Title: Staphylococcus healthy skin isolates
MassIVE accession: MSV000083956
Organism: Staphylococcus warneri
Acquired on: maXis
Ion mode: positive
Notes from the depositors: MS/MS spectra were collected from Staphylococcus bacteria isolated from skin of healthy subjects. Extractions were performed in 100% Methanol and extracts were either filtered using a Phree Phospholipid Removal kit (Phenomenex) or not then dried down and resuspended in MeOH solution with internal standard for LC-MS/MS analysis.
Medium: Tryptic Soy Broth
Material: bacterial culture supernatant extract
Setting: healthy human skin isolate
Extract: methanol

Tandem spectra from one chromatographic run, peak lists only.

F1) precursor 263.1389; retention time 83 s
86.0972 8 | 110.0725 7 | 126.0526 4 | 128.1117 2 | 130.0652 3 | 130.0884 4 | 147.1168 5 | 157.0947 2 | 157.1322 59 | 158.1353 5 | 167.0855 3 | 167.1160 3 | 169.0821 3 | 185.1269 28 | 186.1239 5 | 187.1023 3 | 188.0625 5 | 205.0947 2 | 205.1152 2 | 216.1241 3 | 226.1510 6 | 230.1546 3 | 244.1077 3 | 244.1630 46 | 245.0911 3 | 245.1665 3 | 246.0876 2 | 263.1372 100

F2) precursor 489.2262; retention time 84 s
86.0990 12 | 129.1019 20 | 167.0736 12 | 182.0384 16 | 183.1125 19 | 197.1305 12 | 201.1232 20 | 203.0994 45 | 204.1070 12 | 217.0750 22 | 229.1219 37 | 229.1514 100 | 230.1524 14 | 231.0929 28 | 244.1281 28 | 244.1616 27 | 245.0721 21 | 245.1288 32 | 245.1651 13 | 260.1641 13 | 261.0836 25 | 261.1463 14 | 262.0999 17 | 262.1391 17 | 263.1426 22 | 373.1662 14 | 486.2555 29 | 487.2603 21

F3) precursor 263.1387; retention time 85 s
86.0966 8 | 87.0990 2 | 110.0720 4 | 129.1028 6 | 130.0542 3 | 143.1172 2 | 147.1113 4 | 157.0764 3 | 157.1321 48 | 158.1360 4 | 166.0835 5 | 169.0907 2 | 171.1076 4 | 185.1260 27 | 186.1304 4 | 187.1042 5 | 188.0718 8 | 205.0955 5 | 216.0929 2 | 216.1088 2 | 226.1552 6 | 227.1185 4 | 230.1332 2 | 230.1477 2 | 244.1633 26 | 245.0937 2 | 245.1710 4 | 263.1376 100

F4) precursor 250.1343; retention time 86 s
86.0969 12 | 103.0556 12 | 104.0452 20 | 104.0608 20 | 110.0625 15 | 112.0895 11 | 115.0832 11 | 120.0784 89 | 125.0639 11 | 136.0750 12 | 156.0793 100 | 157.0835 11 | 158.1422 17 | 166.0817 11 | 173.1281 11 | 178.0756 13 | 187.0992 17 | 193.1287 13 | 195.1423 16 | 203.0472 11 | 213.9904 10 | 219.1493 51 | 220.1553 31 | 226.0682 10 | 235.0910 17 | 235.1145 22 | 247.1406 34 | 248.1569 19

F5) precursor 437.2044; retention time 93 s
110.0692 4 | 120.0807 5 | 136.0754 5 | 147.0757 6 | 159.0936 3 | 173.1172 3 | 177.9961 3 | 192.0703 3 | 197.1212 3 | 202.0726 3 | 203.1011 78 | 204.1066 9 | 207.1159 5 | 208.1037 3 | 213.1252 4 | 217.1198 7 | 226.1156 3 | 227.0947 5 | 230.1098 6 | 237.1421 3 | 244.1287 100 | 245.1303 12 | 249.0839 3 | 332.1604 4 | 338.1779 3 | 428.2509 20 | 429.2520 5 | 435.2099 3

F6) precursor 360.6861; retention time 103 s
84.0418 9 | 84.0832 12 | 104.0534 9 | 110.0731 64 | 116.0710 100 | 129.1021 43 | 156.0775 9 | 165.0703 9 | 166.0647 9 | 176.1124 16 | 181.0594 15 | 187.1404 13 | 188.0698 9 | 199.1801 23 | 215.1360 10 | 217.0815 9 | 217.1513 11 | 227.1133 13 | 227.1713 43 | 229.1556 10 | 234.1528 9 | 235.1174 13 | 244.1315 32 | 245.1074 10 | 251.1566 14 | 327.1644 9 | 337.1320 9 | 359.1516 16

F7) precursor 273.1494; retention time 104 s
86.0983 30 | 93.0227 11 | 116.0725 19 | 118.0871 33 | 119.0843 25 | 184.1033 10 | 195.0731 47 | 201.1158 18 | 202.1133 12 | 212.1008 20 | 213.0950 22 | 215.1368 25 | 217.0324 11 | 226.1471 11 | 230.0686 18 | 230.1111 100 | 232.1306 10 | 235.0689 9 | 236.1297 10 | 241.1060 12 | 245.1408 9 | 250.1190 13 | 252.0950 18 | 254.1487 10 | 270.1050 10 | 270.1711 13 | 271.1494 10 | 271.1859 11

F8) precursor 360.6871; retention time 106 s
86.0987 12 | 110.0700 49 | 116.0707 82 | 117.0742 5 | 129.1012 24 | 158.0897 5 | 169.1339 6 | 176.1179 20 | 189.1242 8 | 199.1802 32 | 200.1771 7 | 207.1499 7 | 221.1371 5 | 223.1530 8 | 226.1178 9 | 227.1017 5 | 227.1371 10 | 227.1734 100 | 228.1782 11 | 235.1204 9 | 244.1209 13 | 247.1319 24 | 251.1496 10 | 253.1315 16 | 338.1600 7 | 342.1581 5 | 358.1917 7 | 360.6852 90

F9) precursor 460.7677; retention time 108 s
129.1013 49 | 133.0593 26 | 187.1089 92 | 203.1003 30 | 215.1038 39 | 215.1369 33 | 216.0986 23 | 216.1414 25 | 217.0778 28 | 217.1209 71 | 218.1210 29 | 225.1299 24 | 227.1716 24 | 230.1149 100 | 231.1193 44 | 232.1268 25 | 235.0890 30 | 242.1453 27 | 244.1261 97 | 245.1127 92 | 246.1306 29 | 246.1521 43 | 253.1331 41 | 266.1186 31 | 445.1879 22 | 458.2398 35 | 459.2473 61 | 460.7689 75

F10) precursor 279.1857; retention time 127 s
84.0456 1 | 84.0824 4 | 86.0959 2 | 116.0709 100 | 117.0736 5 | 129.1023 12 | 183.1530 1 | 185.1646 1 | 197.1678 2 | 208.1601 2 | 210.1599 3 | 212.1399 4 | 213.1577 2 | 228.1681 1 | 229.1587 1 | 230.1497 19 | 231.1537 2 | 238.1524 1 | 256.1659 7 | 257.1686 1 | 270.1796 3 | 279.1854 5

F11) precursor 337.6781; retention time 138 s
110.0712 6 | 115.0870 4 | 118.0854 3 | 120.0794 4 | 130.0518 7 | 136.0760 3 | 143.1179 46 | 144.1120 5 | 147.0759 8 | 169.1271 4 | 171.1111 39 | 172.1153 4 | 219.1118 5 | 223.1011 4 | 227.1019 8 | 229.1453 4 | 233.1280 11 | 233.1628 3 | 234.1308 4 | 244.1282 100 | 245.1058 5 | 245.1319 10 | 246.1279 3 | 261.1161 8 | 261.1605 4 | 262.1201 3 | 268.1673 4 | 336.1619 3

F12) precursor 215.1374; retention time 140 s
110.0722 92 | 182.0789 75 | 186.1205 100 | 187.1231 22 | 191.0852 63 | 196.0667 60 | 196.0849 74

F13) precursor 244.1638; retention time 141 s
83.0058 7 | 86.0988 9 | 106.0520 12 | 125.0353 8 | 129.0637 6 | 132.0973 36 | 154.0852 9 | 155.0839 5 | 172.1023 8 | 173.0842 11 | 195.0754 7 | 195.1096 6 | 197.0612 10 | 197.1272 100 | 198.0790 13 | 198.1277 17 | 225.1228 25 | 228.1044 6 | 235.0760 4

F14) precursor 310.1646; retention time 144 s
101.0720 6 | 104.0531 100 | 105.0582 10 | 120.0775 11 | 129.1020 9 | 130.0479 12 | 147.0751 9 | 147.1099 6 | 167.1190 4 | 185.0916 5 | 201.0949 5 | 217.1277 11 | 223.1080 5 | 226.1531 19 | 227.0970 4 | 227.1392 5 | 243.1033 4 | 244.1194 13 | 244.1654 74 | 245.1251 15 | 245.1670 7 | 246.1203 7 | 251.1165 18 | 252.1249 5 | 279.1137 9 | 280.1074 4 | 300.1723 5 | 310.1623 6

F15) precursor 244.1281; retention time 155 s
129.0996 9 | 144.0775 13 | 147.0828 16 | 170.1066 9 | 197.1481 6 | 240.1285 8 | 244.1246 100

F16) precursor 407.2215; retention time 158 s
86.0981 8 | 130.0495 11 | 147.0798 28 | 165.0534 9 | 166.0843 10 | 172.0415 9 | 182.0806 11 | 183.1483 25 | 184.1507 13 | 187.0738 15 | 189.0527 10 | 195.1118 22 | 197.1286 31 | 211.1409 18 | 212.1039 12 | 215.1357 19 | 217.1155 100 | 230.1508 8 | 235.0815 12 | 241.1140 14 | 242.1474 21 | 244.1214 14 | 245.1412 9 | 259.1342 10 | 286.1379 15 | 312.2008 11 | 357.2112 11 | 383.1983 9

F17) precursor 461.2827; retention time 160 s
102.0534 3 | 110.0708 22 | 136.0742 3 | 148.0604 3 | 150.0596 6 | 166.0568 3 | 178.1336 4 | 183.1462 5 | 197.1268 8 | 201.1223 4 | 205.0985 7 | 206.1275 5 | 211.1424 6 | 213.1267 4 | 214.1198 5 | 215.1380 5 | 223.1537 35 | 229.1527 100 | 230.1539 11 | 245.1295 4 | 251.1498 34 | 252.1504 3 | 261.1444 4 | 263.1371 18 | 360.1916 7 | 433.2825 4 | 459.2613 20 | 461.2827 75

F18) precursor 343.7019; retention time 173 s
112.0857 5 | 116.0693 28 | 120.0819 3 | 140.0793 4 | 157.1082 4 | 164.0815 5 | 169.1055 10 | 186.1311 3 | 197.1012 8 | 197.1317 3 | 211.1414 7 | 213.0859 8 | 213.1518 6 | 214.1269 17 | 215.1409 6 | 217.1045 3 | 225.0974 9 | 229.1063 5 | 229.1528 100 | 230.1150 7 | 230.1550 23 | 231.1706 4 | 235.0820 3 | 243.1308 8 | 244.1341 3 | 278.1598 8 | 311.1777 5 | 342.1983 5

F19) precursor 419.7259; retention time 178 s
116.0724 5 | 133.0648 3 | 155.0820 7 | 183.1476 9 | 184.1479 2 | 212.1005 3 | 213.0845 10 | 217.1313 9 | 218.1351 2 | 230.0465 1 | 230.1123 100 | 231.1141 11 | 232.1180 2 | 240.1683 8 | 241.1624 2 | 245.1289 15 | 246.1332 2 | 252.1341 9 | 253.1425 2 | 302.1499 2 | 337.2208 11 | 338.2292 3 | 343.1915 2 | 365.2172 13 | 366.2218 2 | 371.1993 2 | 399.2026 8 | 400.2005 2

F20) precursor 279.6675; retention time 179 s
87.0924 3 | 98.0589 3 | 103.0551 6 | 117.0737 3 | 120.0795 100 | 121.0873 6 | 132.1006 3 | 136.1088 2 | 143.1545 2 | 149.0587 2 | 150.1367 4 | 166.0836 48 | 167.0901 11 | 167.1169 10 | 168.0276 2 | 168.1002 3 | 169.1353 11 | 171.1496 56 | 182.1146 6 | 183.1232 10 | 183.1456 3 | 195.1074 4 | 197.1264 13 | 199.1425 40 | 200.1215 2 | 220.0950 2 | 263.1358 16 | 264.1461 3

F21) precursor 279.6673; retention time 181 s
115.0697 15 | 116.0606 18 | 120.0488 18 | 120.0808 94 | 121.0469 11 | 121.0851 19 | 126.0580 14 | 137.0765 14 | 166.0858 39 | 167.1209 23 | 168.1254 9 | 171.1511 100 | 172.1515 22 | 179.0819 19 | 182.1211 38 | 191.1403 7 | 197.1297 28 | 199.1414 83 | 200.1202 11 | 200.1453 16 | 221.0630 11 | 231.1106 16 | 262.0812 8 | 263.1115 8 | 263.1422 36 | 266.1442 10 | 266.1902 13 | 278.0640 21

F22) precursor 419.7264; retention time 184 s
82.0396 2 | 86.0980 3 | 116.0694 7 | 148.0603 3 | 150.0637 2 | 155.0766 3 | 183.1480 8 | 212.1074 3 | 213.0860 9 | 213.1512 2 | 217.1302 10 | 230.0628 2 | 230.1127 100 | 231.1112 10 | 235.1485 2 | 245.1273 9 | 247.1240 2 | 252.1353 5 | 257.1257 2 | 284.1180 4 | 285.1975 2 | 304.1470 2 | 337.2213 6 | 342.1817 2 | 365.2152 13 | 366.2209 4 | 399.2038 4 | 417.2257 2

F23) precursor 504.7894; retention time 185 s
101.0705 6 | 183.1466 6 | 185.0883 5 | 197.1266 8 | 198.1238 10 | 203.1157 5 | 204.1254 5 | 213.0861 19 | 215.1412 8 | 226.1185 25 | 229.1521 85 | 230.1125 100 | 230.1575 18 | 231.1193 21 | 231.1687 7 | 232.1294 4 | 241.0581 4 | 244.1545 5 | 263.1405 8 | 272.1605 4 | 316.1452 4 | 325.1861 6 | 339.1979 5 | 390.1819 6 | 438.2749 5 | 440.2501 5 | 468.2486 10 | 503.2826 26

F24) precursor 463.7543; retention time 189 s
86.0971 3 | 118.0831 4 | 120.0801 5 | 147.0713 4 | 157.0963 5 | 169.1356 9 | 178.1353 3 | 197.0974 3 | 197.1268 8 | 198.1281 3 | 199.1106 3 | 210.0876 3 | 217.1330 7 | 223.1553 5 | 227.1017 7 | 229.1543 9 | 230.1569 4 | 237.1928 2 | 242.1502 3 | 245.1122 100 | 246.1195 7 | 251.1531 10 | 342.1785 11 | 373.1518 3 | 413.2529 4 | 441.2608 3 | 455.2545 3 | 461.2808 8

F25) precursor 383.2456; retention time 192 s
110.0693 5 | 114.0541 4 | 130.0492 5 | 138.0923 4 | 147.0778 16 | 167.0742 4 | 169.1337 9 | 183.1227 5 | 185.1623 32 | 197.1327 10 | 209.1053 6 | 211.1306 5 | 213.1581 30 | 215.1322 6 | 223.1588 3 | 227.1005 11 | 228.1166 5 | 229.1532 21 | 244.1279 100 | 245.1306 7 | 247.1450 3 | 295.0791 5 | 308.2319 6 | 310.2143 5 | 311.2073 5 | 322.1843 8 | 326.2067 4 | 381.1738 5

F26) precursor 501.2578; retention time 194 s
101.0668 8 | 116.0695 81 | 117.0701 11 | 133.0619 16 | 136.0738 13 | 173.1297 46 | 183.1456 23 | 185.0909 11 | 201.1224 14 | 213.0842 9 | 215.1352 61 | 226.1171 18 | 229.1514 44 | 230.1122 100 | 231.1059 28 | 233.1269 10 | 245.1291 17 | 252.1327 13 | 261.1219 14 | 280.1308 8 | 337.2054 10 | 340.1672 21 | 341.1655 11 | 387.1698 8 | 453.2454 15 | 497.2589 10 | 498.2851 11 | 501.2600 11

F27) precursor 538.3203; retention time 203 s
110.0700 12 | 116.0707 26 | 120.0823 21 | 133.0648 9 | 169.1346 23 | 173.1273 22 | 183.1533 23 | 195.0696 9 | 197.1243 19 | 200.1389 13 | 201.1210 14 | 212.0997 9 | 213.0844 10 | 215.1365 100 | 217.0865 10 | 223.0780 10 | 228.1291 15 | 229.1189 12 | 229.1546 35 | 231.1333 13 | 243.1361 10 | 244.1238 10 | 326.1989 10 | 328.2159 29 | 329.2243 15 | 376.1909 11 | 453.2496 12 | 538.3251 17

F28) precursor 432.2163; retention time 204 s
116.0699 16 | 120.0801 100 | 121.0807 8 | 159.0901 34 | 169.0964 15 | 170.0543 7 | 183.1099 7 | 187.0825 15 | 199.1053 13 | 201.1164 7 | 213.1526 7 | 217.1313 18 | 223.1041 33 | 227.1054 24 | 228.1046 8 | 229.1316 6 | 229.1530 18 | 245.1209 16 | 255.1479 25 | 272.1757 65 | 273.1710 17 | 298.1731 7 | 300.1695 70 | 301.1736 17 | 313.1924 6 | 326.1749 13 | 414.2376 9 | 432.2142 6

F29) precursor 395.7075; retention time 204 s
86.0988 16 | 115.0823 7 | 116.0706 12 | 120.0811 19 | 121.0770 10 | 133.0617 7 | 136.0781 8 | 165.0954 8 | 185.1684 7 | 193.1341 9 | 197.1335 7 | 206.1299 10 | 217.1242 9 | 220.1066 9 | 221.1020 7 | 229.1542 100 | 230.1562 25 | 237.1324 40 | 238.0946 8 | 238.1378 9 | 245.1340 12 | 247.1463 23 | 249.1478 7 | 251.1523 8 | 261.1139 16 | 262.1313 8 | 350.2165 44 | 376.1926 11

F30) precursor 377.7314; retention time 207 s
102.0579 7 | 103.0601 6 | 116.0691 13 | 166.1297 6 | 183.1008 7 | 183.1201 7 | 183.1464 15 | 197.1159 9 | 197.1299 9 | 217.1327 12 | 222.1591 9 | 227.1041 18 | 228.1013 9 | 229.1518 100 | 230.1594 26 | 234.1552 10 | 263.1355 11 | 265.1622 22 | 268.1572 10 | 282.1896 27 | 296.1197 6 | 296.1993 10 | 316.1440 8 | 331.1205 6 | 360.1850 13 | 369.1975 8 | 375.1916 6 | 376.2241 7
